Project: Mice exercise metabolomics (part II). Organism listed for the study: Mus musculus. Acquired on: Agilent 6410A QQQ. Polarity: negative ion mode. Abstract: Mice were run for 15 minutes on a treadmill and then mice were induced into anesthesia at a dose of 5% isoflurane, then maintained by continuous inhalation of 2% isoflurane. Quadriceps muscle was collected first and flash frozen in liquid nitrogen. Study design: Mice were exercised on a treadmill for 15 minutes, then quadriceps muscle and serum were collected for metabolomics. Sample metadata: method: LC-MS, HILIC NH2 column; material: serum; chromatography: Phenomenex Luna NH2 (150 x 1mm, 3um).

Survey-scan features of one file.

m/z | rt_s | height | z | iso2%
249.040 | 1691 | 3.1e3 | - | -
255.236 | 1692 | 5.0e3 | - | -
312.910 | 1692 | 2.8e3 | - | -
232.928 | 1693 | 1.7e4 | - | -
154.951 | 1694 | 5.0e3 | - | -
258.924 | 1697 | 4.1e3 | - | -
175.046 | 1701 | 1.6e4 | - | -
157.127 | 1702 | 2.6e3 | - | -
247.045 | 1704 | 7.0e3 | - | -
286.915 | 1705 | 1.1e4 | - | -
194.909 | 1705 | 3.1e3 | - | -
980.016 | 1706 | 6.0e4 | 1 | -
955.972 | 1706 | 3.2e4 | - | -
207.072 | 1706 | 9.7e3 | - | -
805.987 | 1706 | 6.4e3 | 1 | -
119.035 | 1706 | 4.4e3 | - | -
234.923 | 1706 | 2.4e3 | - | -
255.241 | 1715 | 4.7e3 | - | -
154.954 | 1715 | 4.5e3 | - | -
176.050 | 1715 | 2.9e3 | - | -
286.915 | 1716 | 9.4e3 | - | -
119.036 | 1718 | 2.9e3 | - | -
312.912 | 1719 | 2.6e3 | - | -
258.928 | 1720 | 4.0e3 | - | -
285.104 | 1720 | 2.4e3 | - | -
233.929 | 1721 | 2.8e3 | - | -
172.961 | 1723 | 9.1e3 | - | -
210.935 | 1723 | 6.2e3 | - | -
272.888 | 1726 | 2.4e3 | - | -
336.902 | 1728 | 3.0e3 | - | -
247.046 | 1738 | 7.6e3 | - | -
258.924 | 1738 | 4.2e3 | - | -
288.912 | 1740 | 4.5e3 | - | -
194.909 | 1741 | 3.1e3 | - | -
175.049 | 1746 | 1.7e4 | - | -
265.151 | 1747 | 3.4e3 | - | -
312.911 | 1749 | 3.0e3 | - | -
210.938 | 1750 | 5.7e3 | - | -
232.930 | 1752 | 1.4e4 | - | -
233.927 | 1755 | 2.4e3 | - | -
